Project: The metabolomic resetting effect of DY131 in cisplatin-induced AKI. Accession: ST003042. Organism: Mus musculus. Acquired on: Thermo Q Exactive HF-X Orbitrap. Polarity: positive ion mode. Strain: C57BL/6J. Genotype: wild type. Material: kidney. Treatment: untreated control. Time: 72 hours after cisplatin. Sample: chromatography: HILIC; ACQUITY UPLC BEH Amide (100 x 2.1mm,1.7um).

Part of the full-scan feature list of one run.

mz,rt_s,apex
414.0,322,3.8e5
118.1,323,1.3e7
148.1,323,1.4e6
229.2,323,1.4e6
203.1,324,2.0e6
244.1,324,5.8e5
182.1,326,5.4e6
166.1,326,5.7e5
204.1,328,9.3e7
262.2,328,6.3e6
85.0,328,1.8e6
144.1,328,4.5e5
241.2,328,3.9e5
141.1,329,1.3e6
184.1,330,6.5e5
130.1,330,2.4e6
116.1,331,2.9e7
132.1,331,3.8e6
362.1,332,7.6e5
192.0,333,1.8e6
156.0,333,9.5e5
332.9,334,9.7e6
84.9,334,1.8e6
86.9,334,7.9e5
80.0,336,4.8e5
136.9,337,9.1e7
234.9,337,4.9e7
332.9,337,3.9e7
430.9,337,8.1e6
626.8,337,7.8e6
528.8,337,7.7e6
628.8,337,3.5e6
530.8,337,3.5e6
432.9,337,2.9e6
290.9,337,2.0e6
724.8,337,2.0e6
822.8,337,1.3e6
336.9,337,1.2e6
726.8,337,1.1e6
666.8,337,9.7e5
